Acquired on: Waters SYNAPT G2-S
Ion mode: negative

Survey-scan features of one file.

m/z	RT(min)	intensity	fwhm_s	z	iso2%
262.111	3.37	9.3e2	15	-	-
325.036	3.37	7.5e2	28	-	-
265.143	3.37	6.6e2	20	-	-
331.089	3.37	6.0e2	28	-	-
431.152	3.42	2.3e3	28	-	-
128.035	3.42	1.7e3	32	-	-
333.064	3.42	1.7e3	28	-	-
251.091	3.42	1.5e3	33	-	-
227.035	3.42	1.3e3	20	-	-
291.087	3.42	1.2e3	28	-	-
329.105	3.42	1.0e3	33	-	-
333.191	3.42	8.8e2	45	-	-
189.053	3.42	7.6e2	32	-	-
320.153	3.42	7.3e2	28	-	-
315.055	3.42	6.1e2	33	-	-
307.116	3.42	5.7e2	70	-	-
246.039	3.42	3.6e2	33	-	-
267.160	3.48	1.5e3	20	-	-
309.133	3.48	1.4e3	41	-	-
235.060	3.48	9.7e2	33	-	-
313.166	3.48	9.2e2	41	-	-
461.201	3.48	8.1e2	45	-	-
335.147	3.48	5.9e2	33	-	-
515.209	3.48	5.4e2	52	-	-
179.054	3.48	5.1e2	28	-	-
162.023	3.56	2.5e3	33	-	-
267.124	3.56	1.6e3	45	-	-
318.137	3.56	1.2e3	37	-	-
349.092	3.56	1.1e3	24	-	-
163.075	3.56	1.1e3	24	-	-
371.097	3.56	7.9e2	48	-	-
223.061	3.56	4.5e2	24	-	-
465.137	3.56	3.1e2	35	-	-
164.072	3.62	2.3e3	37	-	-
421.170	3.62	2.2e3	25	-	-
281.139	3.62	2.1e3	20	-	-
131.037	3.62	1.5e3	28	-	-
217.049	3.62	1.4e3	50	-	-
134.061	3.62	8.7e2	45	-	-
151.077	3.62	6.9e2	28	-	-
313.038	3.70	1.1e3	45	-	-
275.052	3.70	9.4e2	28	-	-
247.097	3.70	6.8e2	52	-	-
195.103	3.76	1.3e3	28	-	-
415.159	3.76	1.0e3	33	-	-
493.204	3.76	8.9e2	37	-	-
446.190	3.76	8.0e2	25	-	-
423.128	3.76	7.6e2	60	-	-
339.142	3.76	4.8e2	24	-	-
381.118	3.84	2.5e3	24	-	-
253.106	3.84	1.9e3	15	-	-
407.191	3.84	1.8e3	48	-	-
491.194	3.84	1.7e3	17	-	-
171.103	3.84	1.3e3	24	-	-
322.132	3.84	1.1e3	37	-	-
344.116	3.84	7.6e2	12	-	-
191.071	3.84	6.0e2	61	-	-
331.141	3.84	5.0e2	25	-	-
549.118	3.90	1.5e3	20	-	-
497.107	3.90	1.3e3	20	-	-
114.028	3.90	4.9e2	28	-	-
181.123	3.90	2.8e2	24	-	-
473.129	3.95	1.9e3	24	-	-
499.216	3.95	1.6e3	17	-	-
453.139	3.95	1.5e3	20	-	-
305.101	3.95	1.5e3	20	-	-
407.134	3.95	6.9e2	90	-	-
261.007	3.95	6.8e2	40	-	-
311.148	3.95	6.3e2	24	-	-
236.522	3.95	5.9e2	77	-	-
687.260	3.95	5.5e2	25	-	-
355.103	4.03	1.7e3	28	-	-
479.116	4.03	1.6e3	17	-	-
316.122	4.03	1.3e3	50	-	-
193.087	4.03	9.6e2	20	-	-
495.111	4.03	9.2e2	13	-	-
401.165	4.03	4.1e2	20	-	-
541.263	4.09	2.0e3	25	-	-
242.997	4.09	1.9e3	20	-	-
153.092	4.09	1.7e3	17	-	-
211.133	4.09	2.7e2	60	-	-
343.138	4.17	1.7e3	17	-	-
265.145	4.17	1.1e3	32	-	-
293.141	4.17	9.1e2	21	-	-
473.180	4.17	8.3e2	28	-	-
356.118	4.17	5.4e2	45	-	-
397.182	4.17	5.3e2	28	-	-
194.038	4.17	5.0e2	24	-	-
519.183	4.17	4.2e2	28	-	-
311.022	4.17	4.2e2	35	-	-
247.155	4.23	2.4e3	40	-	-
453.138	4.23	1.8e3	17	-	-
411.111	4.23	1.6e3	24	-	-
279.124	4.23	8.5e2	15	-	-
397.149	4.23	5.5e2	40	-	-
137.024	4.23	5.1e2	57	-	-
318.137	4.31	1.9e3	12	-	-
469.167	4.31	1.5e3	15	-	-
525.231	4.31	9.9e2	40	-	-
317.196	4.31	9.3e2	53	-	-
289.111	4.31	8.2e2	20	-	-
243.033	4.31	6.6e2	40	-	-
283.028	4.37	2.5e3	15	-	-
185.118	4.37	2.3e3	20	-	-
539.247	4.37	1.6e3	32	1	-
235.096	4.37	9.6e2	15	-	-
438.117	4.37	7.6e2	20	-	-
333.134	4.37	6.5e2	33	-	-
399.128	4.43	2.6e3	48	-	-
421.112	4.43	1.2e3	60	-	-
281.102	4.43	9.4e2	33	-	-
325.039	4.43	9.3e2	25	-	-
259.118	4.43	6.9e2	20	-	-
151.923	4.43	4.4e2	57	-	-
409.185	4.43	3.3e2	28	-	-
267.085	4.43	2.5e2	33	-	-
289.165	4.51	2.1e3	20	-	-
225.112	4.51	2.0e3	25	-	-
259.181	4.51	1.9e3	40	-	-
203.071	4.51	1.6e3	15	-	-
477.175	4.51	1.5e3	25	-	-
441.138	4.51	1.2e3	17	-	-
320.153	4.51	1.1e3	17	-	-
733.241	4.51	4.6e2	57	-	-
257.139	4.51	4.3e2	37	-	-
117.929	4.51	3.3e2	48	-	-
259.028	4.56	1.4e3	13	-	-
315.181	4.56	1.1e3	35	-	-
411.128	4.56	1.1e3	37	-	-
453.137	4.56	1.0e3	48	-	-
209.118	4.56	5.9e2	48	-	-
415.195	4.56	4.7e2	52	-	-
393.156	4.56	3.6e2	37	-	-
491.212	4.64	7.6e2	32	-	-
111.009	4.64	3.4e2	44	-	-
403.113	4.70	1.9e3	37	-	-
423.165	4.70	1.9e3	25	-	-
367.137	4.70	1.1e3	24	-	-
273.171	4.78	2.5e3	15	-	-
617.281	4.78	2.1e3	17	-	-
137.024	4.78	2.1e3	20	-	-
447.220	4.78	1.7e3	15	-	-
405.212	4.78	1.4e3	17	-	-
249.112	4.78	1.2e3	37	-	-
395.096	4.78	1.0e3	20	-	-
341.034	4.78	7.7e2	20	-	-
285.171	4.78	7.0e2	45	-	-
251.130	4.78	3.1e2	25	-	-
343.157	4.78	3.1e2	41	-	-
349.201	4.84	2.0e3	12	-	-
329.103	4.84	8.5e2	37	-	-
307.029	4.84	7.7e2	20	-	-
389.178	4.84	5.6e2	45	-	-
201.113	4.90	2.2e3	37	-	-
549.231	4.90	1.9e3	20	-	-
103.004	4.90	1.6e3	25	-	-
157.014	4.90	6.8e2	41	-	-
285.135	4.98	2.4e3	12	-	-
393.238	4.98	2.0e3	32	-	-
549.116	4.98	1.9e3	20	-	-
475.113	4.98	1.8e3	50	-	-
371.133	4.98	1.1e3	28	-	-
497.097	4.98	9.0e2	37	-	-
223.098	5.04	1.5e3	25	-	-
383.135	5.04	1.4e3	20	-	-
263.004	5.04	1.1e3	20	-	-
321.181	5.04	8.4e2	28	-	-
421.114	5.04	4.6e2	20	-	-
254.926	5.04	3.2e2	43	-	-
455.188	5.12	1.9e3	23	-	-
225.113	5.12	1.6e3	20	-	-
347.207	5.12	1.4e3	13	-	-
130.966	5.12	1.2e3	65	-	-
247.096	5.12	8.5e2	25	-	-
363.161	5.12	6.3e2	20	-	-
316.946	5.12	5.9e2	45	-	-
495.183	5.12	4.0e2	35	-	-
313.167	5.12	2.2e2	45	-	-
333.092	5.17	2.0e3	20	-	-
611.265	5.17	1.9e3	16	-	-
494.171	5.17	1.9e3	28	-	-
183.102	5.17	1.6e3	25	-	-
521.160	5.17	1.4e3	28	-	-
269.102	5.17	1.4e3	13	-	-
327.076	5.17	1.0e3	15	-	-
181.123	5.17	7.9e2	35	-	-
447.163	5.17	4.9e2	25	-	-
257.138	5.17	4.5e2	28	-	-
221.117	5.17	2.5e2	28	-	-
396.111	5.25	2.4e3	12	-	-
567.072	5.25	1.7e3	25	-	-
279.124	5.25	1.4e3	20	-	-
239.092	5.25	7.2e2	25	-	-
617.104	5.25	5.4e2	36	-	-
355.138	5.25	4.7e2	32	-	-
407.139	5.25	3.4e2	23	-	-
355.102	5.31	2.5e3	32	-	-
403.159	5.31	1.0e3	20	-	-
291.124	5.31	5.5e2	60	-	-
310.930	5.31	4.0e2	28	-	-
477.232	5.31	3.2e2	28	-	-
289.884	5.31	2.9e2	48	-	-
473.166	5.31	2.2e2	36	-	-
117.929	5.31	2.2e2	20	-	-
145.931	5.37	1.6e3	68	-	-
318.136	5.37	1.2e3	33	-	-
205.087	5.37	9.8e2	36	-	-
475.199	5.37	9.7e2	28	-	-
425.145	5.37	8.5e2	20	-	-
543.197	5.37	8.2e2	20	-	-
497.239	5.37	8.0e2	28	-	-
317.880	5.37	2.7e2	28	-	-
479.117	5.45	1.2e3	33	-	-
235.926	5.45	1.1e3	60	-	-
273.042	5.45	9.3e2	20	-	-
248.960	5.45	8.6e2	28	-	-
101.941	5.45	7.5e2	65	-	-
242.944	5.45	6.3e2	63	-	-
146.961	5.45	5.7e2	73	-	-
378.919	5.45	2.8e2	52	-	-
385.168	5.51	2.3e3	20	1	-
274.112	5.51	1.9e3	28	-	-
341.157	5.51	1.5e3	28	-	-
239.903	5.51	1.5e3	61	-	-
349.202	5.51	8.6e2	32	-	-
423.076	5.51	6.9e2	20	-	-
151.923	5.51	6.2e2	52	-	-
427.122	5.51	3.5e2	25	-	-
419.193	5.51	3.3e2	45	-	-
181.087	5.58	2.0e3	21	-	-
289.067	5.58	1.9e3	21	-	-
365.196	5.58	1.9e3	13	-	-
137.097	5.58	1.5e3	25	-	-
237.053	5.58	1.4e3	28	-	-
283.050	5.58	1.0e3	25	-	-
180.973	5.58	7.9e2	25	-	-
207.066	5.58	7.2e2	28	-	-
195.913	5.58	5.6e2	118	-	-
358.130	5.58	4.7e2	20	-	-
399.146	5.58	3.9e2	28	-	-
357.055	5.58	3.7e2	36	-	-
207.103	5.64	7.0e2	23	-	-
383.133	5.72	2.5e3	20	-	-
163.076	5.72	1.3e3	20	-	-
433.200	5.72	6.5e2	25	-	-
387.190	5.78	2.1e3	20	-	-
361.187	5.78	3.4e2	28	-	-
186.930	5.78	2.5e2	35	-	-
375.164	5.84	2.3e3	28	-	-
453.137	5.84	2.0e3	15	-	-
549.229	5.84	1.7e3	28	-	-
423.127	5.84	1.5e3	20	-	-
209.118	5.84	1.3e3	12	-	-
237.032	5.84	9.9e2	24	-	-
445.170	5.92	2.0e3	24	-	-
541.224	5.92	1.9e3	22	-	-
228.009	5.92	1.3e3	45	-	-
391.159	5.92	1.2e3	29	-	-
236.024	5.92	5.6e2	32	-	-
397.186	5.98	1.8e3	20	-	-
449.236	5.98	1.1e3	37	-	-
402.147	5.98	8.4e2	33	-	-
471.182	5.98	8.1e2	37	-	-
255.123	5.98	6.9e2	28	-	-
507.146	6.06	1.6e3	17	-	-
429.137	6.06	1.5e3	37	-	-
415.177	6.06	1.4e3	37	-	-
435.127	6.06	6.7e2	32	-	-
413.142	6.12	2.0e3	29	-	-
325.127	6.12	1.0e3	17	-	-
185.118	6.20	2.1e3	29	-	-
199.133	6.20	1.9e3	32	-	-
245.080	6.20	1.6e3	20	-	-
423.165	6.20	1.3e3	32	-	-
421.149	6.20	1.2e3	25	-	-
231.051	6.20	1.1e3	42	-	-
232.059	6.20	6.7e2	49	-	-
238.077	6.20	6.6e2	29	-	-
447.202	6.26	2.5e3	25	-	-
255.159	6.26	2.4e3	58	-	-
247.074	6.26	2.2e3	24	-	-
577.224	6.26	2.1e3	37	-	-
362.160	6.26	1.8e3	53	-	-
293.149	6.26	1.4e3	37	-	-
473.201	6.26	1.1e3	61	-	-
211.097	6.26	1.0e3	36	-	-
395.188	6.26	8.6e2	29	-	-
235.133	6.26	8.3e2	29	-	-
433.151	6.26	7.4e2	37	-	-
485.200	6.26	7.3e2	42	-	-
547.273	6.26	6.8e2	24	-	-
503.247	6.32	2.6e3	32	-	-
241.144	6.32	1.8e3	20	-	-
487.214	6.32	1.4e3	29	-	-
299.149	6.32	1.2e3	20	-	-
233.079	6.32	1.2e3	20	-	-
360.148	6.32	9.0e2	37	-	-
498.204	6.32	6.0e2	45	-	-
593.254	6.40	1.8e3	36	-	-
521.238	6.40	1.6e3	20	-	-
295.155	6.46	2.5e3	29	-	-
299.185	6.46	2.3e3	78	-	-
307.152	6.46	1.5e3	46	-	-
501.232	6.46	1.2e3	58	-	-
360.181	6.46	8.9e2	34	-	-
287.185	6.46	8.0e2	44	-	-
301.201	6.46	8.0e2	46	-	-
347.185	6.54	2.6e3	34	-	-
417.175	6.54	2.2e3	20	-	-
209.118	6.54	1.7e3	41	-	-
531.277	6.54	1.6e3	34	-	-
376.179	6.54	1.4e3	49	-	-
348.185	6.54	1.1e3	32	-	-
505.205	6.54	8.6e2	41	-	-
355.175	6.54	8.4e2	32	-	-
365.196	6.54	7.6e2	62	-	-
544.256	6.60	2.2e3	22	-	-
279.159	6.60	1.2e3	83	-	-
387.237	6.60	1.0e3	32	-	-
309.131	6.60	9.3e2	32	-	-
581.293	6.68	2.3e3	37	-	-
375.146	6.68	2.3e3	16	-	-
461.181	6.68	1.7e3	25	-	-
485.237	6.68	1.7e3	61	-	-
533.293	6.68	1.1e3	41	-	-
474.174	6.68	1.1e3	29	-	-
499.250	6.68	9.9e2	66	-	-
281.176	6.68	7.1e2	16	-	-
315.180	6.74	1.8e3	34	-	-
251.164	6.74	1.7e3	16	-	-
103.004	6.74	1.2e3	42	-	-
237.149	6.74	1.1e3	74	-	-
516.284	6.74	6.3e2	46	-	-
283.190	6.74	6.2e2	29	-	-
349.200	6.80	2.1e3	34	-	-
397.165	6.80	2.0e3	24	-	-
519.314	6.80	1.4e3	29	-	-
311.185	6.80	1.3e3	32	-	-
351.216	6.80	1.1e3	34	-	-
343.211	6.80	8.0e2	70	-	-
371.242	6.80	7.2e2	98	-	-
333.155	6.88	2.4e3	13	-	-
280.621	6.88	2.2e3	49	2	-
339.180	6.88	1.9e3	17	-	-
325.201	6.88	1.8e3	46	-	-
311.167	6.88	1.2e3	41	-	-
372.149	6.88	1.1e3	17	-	-
327.179	6.88	1.1e3	29	-	-
501.267	6.88	9.8e2	36	-	-
329.195	6.88	9.6e2	53	-	-
449.272	6.88	8.8e2	24	-	-
553.262	6.88	8.2e2	32	-	-
441.247	6.88	7.5e2	41	-	-
641.350	6.94	2.0e3	42	-	-
497.273	6.94	1.9e3	29	-	-
479.189	6.94	1.5e3	79	-	-
401.215	6.94	1.3e3	49	-	-
432.232	6.94	8.9e2	32	-	-
225.068	7.02	2.4e3	36	-	-
598.210	7.02	1.2e3	20	-	-
499.255	7.02	1.1e3	32	-	-
443.263	7.02	9.3e2	45	-	-
539.286	7.02	8.7e2	42	-	-
345.134	7.02	7.9e2	32	-	-
483.220	7.08	2.2e3	41	-	-
341.196	7.08	2.0e3	20	-	-
401.199	7.08	1.3e3	29	-	-
444.231	7.08	1.2e3	34	-	-
479.264	7.08	6.6e2	42	-	-
241.145	7.16	2.2e3	29	-	-
285.170	7.16	2.0e3	20	-	-
207.139	7.16	1.5e3	20	-	-
353.198	7.16	1.3e3	41	-	-
457.239	7.16	1.3e3	24	-	-
419.265	7.16	9.6e2	17	-	-
379.194	7.16	8.2e2	24	-	-
446.248	7.16	5.8e2	32	-	-
495.258	7.22	1.7e3	64	-	-
246.065	7.22	1.1e3	20	-	-
449.130	7.22	9.9e2	49	-	-
323.185	7.22	7.5e2	42	-	-
297.171	7.28	2.5e3	24	-	-
517.299	7.28	2.1e3	41	-	-
433.244	7.28	2.0e3	34	-	-
353.233	7.28	1.7e3	25	-	-
469.243	7.28	1.7e3	25	-	-
275.127	7.28	9.9e2	49	-	-
130.966	7.28	6.1e2	82	-	-
453.249	7.28	5.8e2	44	-	-
457.243	7.36	1.6e3	13	-	-
491.228	7.36	1.3e3	25	-	-
347.207	7.36	1.0e3	25	-	-
267.160	7.36	1.0e3	32	-	-
469.279	7.36	9.7e2	37	1	-
455.264	7.36	7.4e2	44	-	-
483.259	7.36	6.2e2	35	-	-
377.201	7.36	5.6e2	21	-	-
393.227	7.36	5.5e2	57	-	-
258.055	7.36	5.1e2	33	-	-
379.210	7.36	4.1e2	50	-	-
